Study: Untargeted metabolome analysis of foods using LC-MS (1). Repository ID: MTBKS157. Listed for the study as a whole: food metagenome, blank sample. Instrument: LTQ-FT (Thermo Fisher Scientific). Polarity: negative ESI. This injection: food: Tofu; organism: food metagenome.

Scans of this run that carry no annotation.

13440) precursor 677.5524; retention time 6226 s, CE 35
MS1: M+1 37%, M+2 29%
596.961[228] 604.222[433] 615.869[373] 616.904[443] 617.619[284] 620.325[376] 642.581[497] 659.720[999] 660.702[341] 661.628[242]

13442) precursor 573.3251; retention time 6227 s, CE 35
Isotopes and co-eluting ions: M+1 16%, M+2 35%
519.456[999] 535.169[12] 537.437[12] 555.361[19]

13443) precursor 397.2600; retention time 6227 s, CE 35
293.228[43] 325.323[546] 339.287[191] 343.326[999] 351.184[39] 352.289[38] 353.225[185] 361.392[39] 365.328[49] 378.794[63]

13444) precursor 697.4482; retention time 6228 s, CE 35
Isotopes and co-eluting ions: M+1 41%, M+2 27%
281.292[942] 405.289[999] 447.460[599] 461.392[559] 653.305[560] 659.987[832] 661.661[906] 679.516[635] 680.519[603] 683.760[654]

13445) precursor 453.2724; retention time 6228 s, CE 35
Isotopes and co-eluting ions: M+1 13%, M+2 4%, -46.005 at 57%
200.955[19] 407.366[999] 409.376[12] 434.736[19] 435.383[49]

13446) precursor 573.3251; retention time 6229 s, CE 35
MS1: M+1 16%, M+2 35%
519.447[999] 520.457[645] 555.278[18] 556.390[20]

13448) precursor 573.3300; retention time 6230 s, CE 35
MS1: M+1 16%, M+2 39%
519.461[999] 537.603[15] 555.687[25]

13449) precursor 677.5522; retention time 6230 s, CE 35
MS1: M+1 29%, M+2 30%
535.418[161] 593.197[184] 605.688[254] 613.195[267] 615.711[757] 631.770[184] 633.898[153] 641.688[396] 658.815[266] 659.736[999]

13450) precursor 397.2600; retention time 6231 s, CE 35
307.065[68] 312.333[44] 325.369[999] 335.275[229] 339.214[300] 343.297[735] 345.312[59] 353.250[178] 361.409[44] 379.248[306]

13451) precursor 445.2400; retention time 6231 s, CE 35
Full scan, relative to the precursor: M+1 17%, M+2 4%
340.043[205] 355.198[232] 387.437[255] 388.431[340] 389.435[232] 400.720[273] 401.396[999] 407.341[285] 408.274[262] 409.244[441]

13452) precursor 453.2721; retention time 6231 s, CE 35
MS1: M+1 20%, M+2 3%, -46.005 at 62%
200.910[16] 407.358[999] 409.322[21] 415.203[13] 435.063[62]

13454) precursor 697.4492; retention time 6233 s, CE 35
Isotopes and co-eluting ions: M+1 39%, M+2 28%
307.333[562] 411.414[303] 444.501[307] 527.677[415] 629.401[333] 658.272[476] 659.087[312] 660.710[919] 661.411[741] 678.492[999]

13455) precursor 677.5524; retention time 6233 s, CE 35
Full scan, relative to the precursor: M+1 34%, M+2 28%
605.628[547] 609.187[672] 613.158[999] 615.749[792] 623.655[736] 633.294[910] 641.206[765] 641.870[642] 659.344[806] 659.982[994]

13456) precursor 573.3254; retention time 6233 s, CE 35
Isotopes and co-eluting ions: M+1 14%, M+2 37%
519.434[999] 536.699[15] 555.509[11]

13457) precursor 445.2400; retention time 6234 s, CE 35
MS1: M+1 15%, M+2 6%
337.047[329] 353.345[321] 355.379[331] 381.179[472] 383.420[271] 385.230[384] 389.458[382] 401.398[597] 409.241[305] 427.116[999]

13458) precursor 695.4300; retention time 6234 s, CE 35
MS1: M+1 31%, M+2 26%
325.243[110] 435.719[118] 621.521[121] 631.033[999] 631.988[159] 658.851[139] 659.552[98] 676.497[257] 677.690[91] 679.429[85]

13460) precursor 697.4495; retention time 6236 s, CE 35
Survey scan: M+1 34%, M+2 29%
279.128[336] 415.427[304] 421.236[341] 543.758[363] 625.400[548] 643.371[315] 651.538[579] 661.527[999] 678.893[641] 679.719[609]

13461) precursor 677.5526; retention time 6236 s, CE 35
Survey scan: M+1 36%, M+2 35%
589.594[169] 591.606[122] 614.352[118] 615.457[203] 623.753[206] 633.577[289] 640.956[226] 641.634[285] 659.547[999] 660.808[117]

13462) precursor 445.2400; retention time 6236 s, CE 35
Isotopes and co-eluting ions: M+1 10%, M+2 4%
353.292[570] 381.049[495] 387.468[274] 388.361[214] 400.485[273] 401.457[999] 407.230[359] 408.750[241] 409.384[232] 427.343[837]

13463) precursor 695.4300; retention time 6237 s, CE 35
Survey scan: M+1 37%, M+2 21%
485.496[149] 631.034[999] 633.819[125] 635.731[248] 649.473[175] 650.697[125] 658.949[167] 659.640[239] 677.026[342] 677.804[181]

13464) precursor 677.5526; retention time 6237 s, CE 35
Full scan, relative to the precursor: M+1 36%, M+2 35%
395.328[381] 517.054[192] 605.216[248] 611.476[171] 616.667[273] 625.462[226] 633.524[471] 643.365[546] 660.763[337] 661.744[999]

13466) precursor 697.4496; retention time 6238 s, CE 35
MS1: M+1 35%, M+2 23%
279.310[228] 541.143[205] 595.369[239] 606.794[188] 624.654[232] 625.791[284] 660.645[254] 661.513[999] 678.846[424] 679.493[593]

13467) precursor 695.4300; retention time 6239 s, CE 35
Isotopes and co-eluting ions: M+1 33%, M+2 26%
593.728[101] 609.565[123] 615.297[118] 631.026[999] 634.746[142] 651.253[212] 657.258[94] 658.659[139] 676.774[162] 677.561[167]

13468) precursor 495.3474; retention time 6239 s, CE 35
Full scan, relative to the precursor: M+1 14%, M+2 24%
431.143[400] 433.268[300] 437.244[114] 451.513[206] 457.208[340] 458.092[126] 459.280[274] 477.427[999] 478.345[141] 479.232[149]

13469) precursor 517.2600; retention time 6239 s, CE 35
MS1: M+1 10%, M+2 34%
454.175[13] 457.201[10] 463.474[999] 471.223[46] 473.287[12] 475.178[18] 478.509[18] 481.298[47] 499.451[71] 501.514[12]

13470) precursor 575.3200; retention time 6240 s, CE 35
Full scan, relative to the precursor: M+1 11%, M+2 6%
262.886[12] 519.453[849] 520.453[999] 521.511[496] 531.124[15] 531.798[19] 539.013[34] 539.635[35] 557.510[19]

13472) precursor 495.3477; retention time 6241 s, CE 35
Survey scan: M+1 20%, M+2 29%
431.046[542] 433.391[331] 437.336[245] 451.263[125] 457.334[310] 459.267[438] 477.390[999] 478.478[344] 479.272[447] 480.167[137]

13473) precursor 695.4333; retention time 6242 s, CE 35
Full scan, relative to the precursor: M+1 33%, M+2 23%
269.184[164] 395.259[283] 403.483[245] 548.099[875] 600.438[118] 621.642[557] 642.423[129] 659.455[226] 677.694[999]

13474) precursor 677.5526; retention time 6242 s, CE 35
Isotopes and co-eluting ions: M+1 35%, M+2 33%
341.125[255] 616.729[765] 617.706[261] 621.484[329] 625.477[285] 632.626[319] 641.418[290] 643.520[725] 644.533[356] 661.795[999]

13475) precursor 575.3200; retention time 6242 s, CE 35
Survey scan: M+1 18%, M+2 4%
268.949[12] 327.010[12] 461.537[16] 519.462[925] 520.451[999] 521.436[557] 539.174[97] 554.324[13] 556.567[38] 557.411[41]

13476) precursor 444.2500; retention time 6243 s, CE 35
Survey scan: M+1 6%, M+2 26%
267.329[251] 353.266[257] 387.335[999] 389.226[240] 397.367[204] 399.431[355] 400.418[527] 407.454[289] 425.336[440] 426.372[159]

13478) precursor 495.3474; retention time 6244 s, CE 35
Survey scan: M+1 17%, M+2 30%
431.105[626] 433.480[305] 450.822[190] 457.253[315] 459.274[379] 461.392[112] 476.436[136] 477.439[999] 478.318[180] 479.260[190]

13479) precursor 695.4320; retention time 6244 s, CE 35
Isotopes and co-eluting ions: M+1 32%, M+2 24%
281.224[294] 415.244[393] 539.742[327] 590.589[284] 607.796[306] 633.551[497] 636.237[324] 641.426[398] 659.301[566] 677.856[999]

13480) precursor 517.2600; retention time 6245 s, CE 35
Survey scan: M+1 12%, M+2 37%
433.417[17] 443.863[12] 463.335[999] 473.419[23] 478.265[15] 479.437[23] 480.898[33] 481.527[24] 498.900[32] 499.595[15]

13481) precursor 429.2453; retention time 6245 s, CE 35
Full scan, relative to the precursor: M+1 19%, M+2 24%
146.971[208] 163.978[999] 292.329[130] 341.335[382] 357.416[108] 369.456[122] 384.216[72] 385.317[104] 393.380[71] 411.193[331]

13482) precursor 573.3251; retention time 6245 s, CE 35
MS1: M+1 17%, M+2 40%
519.466[999] 520.443[566] 555.409[16]

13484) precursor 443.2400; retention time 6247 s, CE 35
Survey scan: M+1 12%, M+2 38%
243.126[128] 335.264[278] 337.384[205] 353.431[600] 359.380[135] 389.389[354] 391.100[165] 399.295[323] 407.434[909] 425.240[999]

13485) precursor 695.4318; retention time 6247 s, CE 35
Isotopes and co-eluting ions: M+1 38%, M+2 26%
275.133[363] 282.249[519] 562.589[336] 618.081[332] 632.174[609] 635.811[319] 657.468[457] 660.408[579] 677.864[999] 678.811[546]

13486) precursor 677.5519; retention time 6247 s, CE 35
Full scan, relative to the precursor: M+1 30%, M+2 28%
280.292[214] 552.049[277] 597.297[213] 615.839[814] 617.707[224] 624.230[243] 631.782[379] 641.927[525] 659.645[999] 660.590[660]

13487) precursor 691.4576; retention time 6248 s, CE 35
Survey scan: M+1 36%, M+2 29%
279.256[165] 386.126[155] 563.518[146] 629.578[361] 631.891[159] 645.054[304] 647.999[669] 653.690[243] 655.245[498] 673.458[999]

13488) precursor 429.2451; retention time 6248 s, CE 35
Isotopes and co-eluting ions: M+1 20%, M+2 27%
164.011[999] 165.156[162] 243.175[122] 341.333[901] 357.292[381] 368.446[182] 369.440[177] 384.734[305] 393.387[401] 411.321[584]

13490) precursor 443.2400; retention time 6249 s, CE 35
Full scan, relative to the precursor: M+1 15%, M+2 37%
177.160[166] 311.255[239] 353.280[999] 355.412[226] 381.457[152] 387.457[779] 389.170[396] 399.328[488] 407.249[979] 425.369[571]

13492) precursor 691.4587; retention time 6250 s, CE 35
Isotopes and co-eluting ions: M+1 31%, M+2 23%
610.990[350] 617.390[659] 630.751[366] 633.439[542] 644.706[683] 645.962[999] 647.440[618] 653.410[663] 655.096[734] 673.943[803]

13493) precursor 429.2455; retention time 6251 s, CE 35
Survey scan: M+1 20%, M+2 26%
146.923[101] 164.126[447] 263.264[220] 323.245[122] 339.384[999] 355.350[88] 371.363[87] 383.160[87] 393.293[165] 411.318[656]

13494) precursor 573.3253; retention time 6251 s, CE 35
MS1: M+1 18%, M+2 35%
519.481[999] 520.543[639] 537.723[20] 555.536[12]

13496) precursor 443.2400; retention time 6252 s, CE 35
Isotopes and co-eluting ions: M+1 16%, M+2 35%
243.170[196] 277.336[204] 337.410[375] 353.306[999] 371.316[199] 383.439[324] 387.387[773] 399.449[617] 407.438[587] 425.127[875]

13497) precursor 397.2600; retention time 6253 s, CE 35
269.062[19] 310.845[42] 329.238[26] 335.128[122] 337.114[35] 343.282[999] 353.346[258] 355.962[54] 361.322[144] 379.126[215]

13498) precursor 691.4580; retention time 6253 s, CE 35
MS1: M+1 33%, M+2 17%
565.725[301] 617.531[668] 629.707[364] 631.169[853] 645.110[619] 645.812[464] 654.768[999] 655.623[755] 673.038[768] 673.852[491]

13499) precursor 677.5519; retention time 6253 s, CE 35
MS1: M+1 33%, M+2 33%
548.688[328] 597.240[278] 615.918[354] 616.839[417] 624.604[290] 631.587[275] 634.455[322] 642.403[744] 659.661[999] 660.885[937]

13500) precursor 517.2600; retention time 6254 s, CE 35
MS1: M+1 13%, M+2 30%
426.330[10] 449.310[13] 457.446[16] 461.467[13] 463.356[999] 473.472[28] 479.094[20] 481.382[65] 499.423[65] 501.442[15]

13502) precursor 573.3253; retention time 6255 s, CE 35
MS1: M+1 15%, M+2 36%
519.552[999] 555.486[16]

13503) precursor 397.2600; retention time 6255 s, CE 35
130.023[34] 183.168[25] 323.297[43] 325.345[775] 336.911[32] 339.354[380] 343.426[999] 353.242[151] 361.182[50] 379.261[346]

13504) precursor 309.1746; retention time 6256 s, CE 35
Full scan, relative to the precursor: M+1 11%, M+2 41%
96.879[999] 111.068[14] 122.851[49] 140.951[14] 230.042[23] 265.283[47] 267.147[17] 272.898[44] 281.352[45] 291.364[112]

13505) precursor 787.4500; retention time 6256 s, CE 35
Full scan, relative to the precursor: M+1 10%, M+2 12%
453.735[56] 454.400[80] 455.250[107] 456.226[999] 457.307[353] 743.825[35] 748.502[35] 749.417[74] 750.604[124] 751.676[67]

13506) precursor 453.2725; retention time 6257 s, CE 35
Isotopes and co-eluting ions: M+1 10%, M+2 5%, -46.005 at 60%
200.850[14] 395.375[18] 407.378[999] 415.293[14] 417.252[33] 434.269[18] 435.018[64] 435.778[21]

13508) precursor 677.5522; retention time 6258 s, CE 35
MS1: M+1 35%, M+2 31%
589.148[278] 615.578[999] 617.772[649] 623.716[255] 632.755[549] 633.657[402] 639.374[410] 641.019[823] 659.327[911] 660.003[689]

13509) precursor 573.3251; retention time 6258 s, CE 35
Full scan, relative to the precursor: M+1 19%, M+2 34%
519.463[999] 536.681[10] 555.390[17]

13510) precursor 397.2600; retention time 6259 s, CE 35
223.171[187] 265.133[147] 312.012[300] 335.326[264] 339.238[939] 351.380[764] 353.213[748] 355.241[372] 361.278[195] 379.299[999]

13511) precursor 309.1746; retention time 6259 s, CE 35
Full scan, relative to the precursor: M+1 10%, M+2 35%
96.909[999] 122.931[110] 229.279[15] 230.177[14] 247.281[16] 249.037[24] 251.161[14] 264.732[24] 290.245[14] 291.312[85]

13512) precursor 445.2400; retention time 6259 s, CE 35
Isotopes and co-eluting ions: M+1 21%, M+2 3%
336.844[601] 353.398[523] 381.112[697] 387.699[490] 388.426[410] 401.268[931] 407.364[999] 426.476[410] 427.354[556] 429.470[467]

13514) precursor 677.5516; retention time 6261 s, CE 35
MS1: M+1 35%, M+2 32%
407.873[376] 593.063[315] 613.307[340] 615.586[515] 617.587[241] 623.292[352] 633.686[347] 641.542[727] 659.133[923] 659.921[999]

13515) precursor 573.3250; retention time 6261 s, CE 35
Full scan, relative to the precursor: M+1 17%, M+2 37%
519.444[999] 537.272[14] 554.300[11] 555.681[12]

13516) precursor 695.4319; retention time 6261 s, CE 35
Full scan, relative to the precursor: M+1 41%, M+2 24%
483.430[78] 631.074[999] 640.525[105] 641.571[73] 649.828[102] 650.915[78] 657.249[78] 659.445[113] 676.679[285] 677.690[211]

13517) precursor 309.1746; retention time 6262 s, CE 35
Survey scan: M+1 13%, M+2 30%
96.866[999] 122.891[86] 209.194[13] 247.282[16] 251.106[25] 265.250[60] 281.287[11] 290.976[95]

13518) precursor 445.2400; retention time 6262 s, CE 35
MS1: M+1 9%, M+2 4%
353.316[999] 377.182[511] 381.163[972] 383.469[415] 387.052[419] 389.299[400] 401.347[882] 407.480[869] 409.255[814] 427.466[638]

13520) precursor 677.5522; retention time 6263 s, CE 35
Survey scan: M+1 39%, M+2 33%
395.481[135] 609.719[240] 615.630[567] 617.309[195] 623.289[164] 631.812[145] 633.542[746] 641.396[550] 658.359[155] 659.368[999]

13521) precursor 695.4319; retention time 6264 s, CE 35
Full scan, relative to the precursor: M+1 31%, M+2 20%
343.663[54] 430.980[66] 608.941[63] 619.864[64] 621.288[71] 631.093[999] 635.058[146] 659.564[73] 676.766[175] 677.808[110]

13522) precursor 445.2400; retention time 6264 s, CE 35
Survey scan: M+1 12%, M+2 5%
331.209[350] 355.418[277] 357.394[291] 381.000[901] 390.282[507] 401.380[709] 407.360[540] 409.326[441] 413.394[362] 427.330[999]

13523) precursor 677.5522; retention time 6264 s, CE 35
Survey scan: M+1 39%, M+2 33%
579.829[632] 589.678[397] 615.455[376] 617.267[853] 618.063[470] 621.490[593] 640.894[765] 643.498[981] 661.060[952] 661.885[999]

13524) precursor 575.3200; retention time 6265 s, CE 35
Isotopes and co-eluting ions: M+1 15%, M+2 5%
253.122[21] 486.969[13] 519.480[999] 520.457[944] 521.463[605] 530.597[14] 531.537[26] 538.979[107] 556.523[36] 557.501[24]

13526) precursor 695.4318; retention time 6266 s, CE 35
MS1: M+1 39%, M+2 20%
524.593[109] 545.746[59] 623.644[77] 631.076[999] 633.375[129] 635.748[122] 638.550[57] 651.328[66] 659.514[199] 677.686[376]

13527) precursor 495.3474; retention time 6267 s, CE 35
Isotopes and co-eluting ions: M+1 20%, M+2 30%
407.313[99] 421.511[185] 431.073[412] 433.497[273] 451.554[101] 457.230[479] 459.305[393] 476.414[179] 477.465[999] 479.268[278]

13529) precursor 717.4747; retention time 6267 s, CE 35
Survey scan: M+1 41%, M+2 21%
309.139[286] 517.567[548] 665.571[336] 670.670[343] 673.332[550] 679.233[534] 680.643[495] 698.447[999] 699.649[991] 700.684[293]

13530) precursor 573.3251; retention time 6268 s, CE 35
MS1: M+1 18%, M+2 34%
252.116[11] 431.344[12] 519.443[999] 520.503[927] 521.521[489] 531.045[14] 538.319[30] 539.214[38] 556.435[23] 557.285[43]

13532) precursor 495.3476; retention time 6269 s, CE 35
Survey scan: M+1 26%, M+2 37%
430.964[437] 433.532[306] 437.312[191] 441.226[102] 450.773[230] 457.371[397] 458.332[162] 459.407[325] 476.728[260] 477.447[999]

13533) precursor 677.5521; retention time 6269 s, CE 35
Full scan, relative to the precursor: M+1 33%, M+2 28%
521.182[223] 616.380[292] 619.807[314] 625.280[310] 633.268[201] 635.601[295] 643.202[435] 660.639[416] 661.580[999] 663.092[231]

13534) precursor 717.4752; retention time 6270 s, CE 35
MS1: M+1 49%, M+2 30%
423.755[174] 535.333[178] 640.275[161] 670.886[162] 673.715[999] 681.506[383] 683.969[143] 698.710[295] 699.553[459] 700.436[236]

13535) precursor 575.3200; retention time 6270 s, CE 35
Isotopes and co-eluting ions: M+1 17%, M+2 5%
269.236[13] 503.677[12] 519.424[933] 520.489[999] 521.517[599] 523.299[13] 529.539[17] 537.183[16] 539.261[40] 557.315[33]

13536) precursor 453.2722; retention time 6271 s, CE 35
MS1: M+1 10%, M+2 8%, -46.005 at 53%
200.886[20] 391.473[13] 407.341[999] 417.266[27] 434.529[19] 435.369[63]

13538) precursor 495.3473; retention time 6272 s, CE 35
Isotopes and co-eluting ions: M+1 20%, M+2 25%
431.058[365] 433.680[164] 437.537[334] 451.289[266] 457.323[372] 459.214[307] 476.485[142] 477.472[999] 478.392[148] 479.324[196]

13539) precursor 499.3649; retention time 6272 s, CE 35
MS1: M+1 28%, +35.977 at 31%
169.139[52] 187.151[251] 243.100[488] 255.266[999] 261.108[536] 411.356[31] 425.439[25] 439.311[47] 463.550[86] 481.488[65]

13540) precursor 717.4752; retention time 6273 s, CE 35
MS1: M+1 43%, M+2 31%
519.697[446] 643.407[440] 670.264[318] 673.062[496] 673.770[356] 680.279[358] 681.466[571] 697.907[516] 699.474[435] 700.710[999]

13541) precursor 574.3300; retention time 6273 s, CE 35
499.470[18] 519.484[999] 520.520[541] 537.276[13] 538.410[12] 555.447[26] 556.612[11]

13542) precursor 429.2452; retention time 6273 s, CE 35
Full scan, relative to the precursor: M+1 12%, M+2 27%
325.363[130] 341.287[870] 343.190[191] 369.409[117] 383.055[263] 385.155[472] 393.283[217] 396.015[132] 411.349[999] 414.331[169]

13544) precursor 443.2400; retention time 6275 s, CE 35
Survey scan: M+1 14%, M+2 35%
335.286[268] 355.381[424] 382.687[163] 385.103[144] 387.432[999] 388.876[213] 389.746[152] 398.889[170] 407.300[464] 425.409[313]

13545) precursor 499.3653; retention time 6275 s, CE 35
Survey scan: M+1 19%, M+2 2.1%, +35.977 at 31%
169.059[40] 187.125[131] 225.081[22] 243.094[211] 255.321[999] 261.216[566] 425.432[13] 454.444[15] 463.396[17] 481.508[78]

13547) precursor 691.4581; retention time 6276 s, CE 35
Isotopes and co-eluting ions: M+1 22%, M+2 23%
421.340[422] 619.610[290] 633.545[315] 644.704[754] 645.889[480] 647.565[885] 655.053[527] 655.701[389] 673.313[999] 674.035[774]

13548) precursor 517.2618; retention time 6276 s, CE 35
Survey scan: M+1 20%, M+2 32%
367.182[18] 459.200[16] 463.413[999] 471.320[28] 473.463[30] 475.516[20] 481.017[62] 498.498[32] 499.365[80] 502.491[13]

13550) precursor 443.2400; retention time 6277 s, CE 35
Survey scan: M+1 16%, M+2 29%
313.293[159] 337.370[227] 339.248[295] 351.353[172] 353.262[436] 387.326[999] 399.400[532] 406.498[176] 407.402[386] 425.195[257]

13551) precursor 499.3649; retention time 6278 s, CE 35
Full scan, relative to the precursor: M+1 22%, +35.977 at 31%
169.076[41] 187.059[293] 243.106[445] 255.247[999] 261.210[761] 425.368[18] 427.691[24] 455.088[26] 463.331[32] 481.518[49]

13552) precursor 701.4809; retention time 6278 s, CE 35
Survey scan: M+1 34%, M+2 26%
255.321[424] 325.346[116] 447.407[552] 448.378[355] 655.256[231] 665.127[91] 683.692[999] 684.615[422] 685.654[565] 686.662[400]

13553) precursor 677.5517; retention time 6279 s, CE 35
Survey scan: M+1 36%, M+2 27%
597.575[126] 615.234[115] 615.838[262] 616.810[188] 624.604[257] 631.756[173] 633.731[230] 634.745[111] 659.632[999] 660.805[249]

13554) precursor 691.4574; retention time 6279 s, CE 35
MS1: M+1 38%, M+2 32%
563.616[454] 605.435[266] 629.157[323] 629.832[681] 633.517[469] 634.548[272] 637.257[375] 644.755[999] 645.689[804] 673.901[526]

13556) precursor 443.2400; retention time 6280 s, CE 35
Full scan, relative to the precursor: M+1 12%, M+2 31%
335.229[205] 337.330[211] 353.402[450] 355.388[186] 387.414[999] 389.334[306] 399.407[511] 407.452[211] 424.468[155] 425.451[520]

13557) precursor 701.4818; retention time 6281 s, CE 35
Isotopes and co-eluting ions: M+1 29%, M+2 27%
255.228[606] 325.311[254] 447.374[820] 448.468[161] 655.175[131] 665.619[139] 683.684[999] 684.646[537] 685.613[816] 686.711[440]

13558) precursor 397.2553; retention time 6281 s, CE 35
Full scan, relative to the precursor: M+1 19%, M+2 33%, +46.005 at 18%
249.147[27] 325.347[629] 335.413[120] 339.263[224] 343.354[999] 352.928[149] 353.655[72] 359.142[28] 361.222[28] 379.179[232]

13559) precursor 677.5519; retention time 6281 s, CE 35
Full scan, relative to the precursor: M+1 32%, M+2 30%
281.345[220] 608.499[245] 615.872[392] 616.853[771] 617.846[273] 632.336[469] 634.671[305] 642.164[263] 659.697[999] 660.569[577]

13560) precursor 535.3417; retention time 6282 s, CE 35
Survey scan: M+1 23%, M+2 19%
252.090[27] 455.459[24] 463.439[31] 467.484[37] 491.288[86] 499.397[999] 516.662[21] 517.424[106] 518.316[47] 519.307[39]

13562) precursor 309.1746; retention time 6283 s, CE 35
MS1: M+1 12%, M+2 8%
184.096[136] 214.242[130] 221.257[99] 225.064[93] 247.190[203] 263.237[94] 273.103[148] 278.129[106] 291.205[999] 293.204[116]

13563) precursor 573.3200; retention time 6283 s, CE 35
499.380[23] 519.463[999] 536.451[11] 555.505[15]

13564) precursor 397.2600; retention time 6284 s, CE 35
299.241[64] 313.390[49] 325.314[453] 327.193[60] 337.198[137] 339.290[142] 340.350[99] 343.391[999] 353.301[248] 379.272[222]

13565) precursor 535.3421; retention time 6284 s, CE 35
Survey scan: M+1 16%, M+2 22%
340.943[25] 435.062[33] 475.449[26] 477.447[33] 491.317[69] 499.396[999] 516.798[43] 517.547[118] 518.459[84] 519.430[42]

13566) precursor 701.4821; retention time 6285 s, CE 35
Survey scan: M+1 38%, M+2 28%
255.278[495] 325.388[234] 343.298[179] 447.390[999] 448.364[301] 655.477[223] 683.653[916] 684.647[567] 685.614[852] 686.777[390]

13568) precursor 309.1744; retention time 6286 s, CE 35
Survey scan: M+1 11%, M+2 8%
115.157[36] 122.962[999] 139.038[33] 183.164[97] 225.134[82] 251.267[79] 265.089[290] 274.943[43] 281.190[131] 291.280[372]

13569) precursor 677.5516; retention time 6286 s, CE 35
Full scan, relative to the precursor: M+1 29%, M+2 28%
593.150[185] 605.652[161] 613.094[200] 615.674[442] 623.408[320] 631.496[144] 633.545[305] 639.249[120] 641.370[466] 659.697[999]

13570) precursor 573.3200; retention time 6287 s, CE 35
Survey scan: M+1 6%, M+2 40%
499.341[20] 519.457[999] 554.849[18] 555.673[11]

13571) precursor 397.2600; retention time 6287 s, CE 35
325.381[733] 335.404[240] 337.113[102] 339.422[117] 343.304[999] 351.201[154] 352.789[69] 359.158[58] 361.340[75] 379.342[386]

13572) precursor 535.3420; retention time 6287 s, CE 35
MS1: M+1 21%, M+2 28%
451.473[32] 477.472[29] 489.580[52] 490.826[57] 491.492[95] 498.111[63] 499.458[999] 517.441[167] 518.140[46] 518.758[31]

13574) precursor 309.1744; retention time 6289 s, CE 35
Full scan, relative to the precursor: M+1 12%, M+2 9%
122.866[712] 140.879[110] 183.070[76] 225.163[122] 246.938[89] 249.077[505] 265.258[455] 273.107[202] 280.818[248] 291.274[999]

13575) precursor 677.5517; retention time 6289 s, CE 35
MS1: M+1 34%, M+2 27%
593.446[448] 601.353[213] 605.343[399] 615.132[332] 615.839[499] 631.544[282] 633.259[252] 641.682[273] 655.510[275] 659.633[999]

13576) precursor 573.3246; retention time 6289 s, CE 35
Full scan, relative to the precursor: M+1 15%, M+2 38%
499.344[23] 519.445[999] 555.431[14]

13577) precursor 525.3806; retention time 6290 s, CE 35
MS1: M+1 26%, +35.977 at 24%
169.049[32] 187.160[127] 243.161[267] 261.194[376] 281.303[999] 463.084[29] 467.303[30] 480.500[41] 489.317[80] 507.458[123]

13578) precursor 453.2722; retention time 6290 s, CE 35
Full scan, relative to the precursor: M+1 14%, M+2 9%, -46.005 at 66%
200.908[29] 407.332[999] 408.465[18] 409.419[15] 434.524[13] 435.200[74] 439.329[10]

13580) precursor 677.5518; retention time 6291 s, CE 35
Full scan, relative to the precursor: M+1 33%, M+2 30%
593.407[354] 603.981[257] 605.163[303] 615.784[642] 631.127[354] 634.705[320] 641.401[999] 659.106[296] 659.724[706] 660.977[215]

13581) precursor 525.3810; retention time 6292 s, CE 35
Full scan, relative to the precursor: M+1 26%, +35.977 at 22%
187.156[326] 225.056[35] 243.150[293] 261.161[999] 463.311[63] 466.968[33] 489.182[139] 506.606[82] 507.480[169] 509.611[85]

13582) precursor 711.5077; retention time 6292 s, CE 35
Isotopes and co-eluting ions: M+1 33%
311.237[157] 329.216[110] 387.425[999] 388.468[740] 454.310[193] 455.307[427] 655.237[160] 657.399[735] 665.141[428] 675.483[120]

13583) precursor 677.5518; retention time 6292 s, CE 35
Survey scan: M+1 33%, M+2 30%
509.338[152] 531.256[207] 607.443[192] 616.768[145] 617.870[261] 619.655[281] 632.767[180] 633.465[223] 660.921[270] 661.764[999]

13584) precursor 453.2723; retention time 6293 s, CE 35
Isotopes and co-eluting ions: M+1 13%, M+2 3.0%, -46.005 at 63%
200.804[30] 395.380[13] 407.379[999] 417.752[13] 434.726[30] 435.351[50]
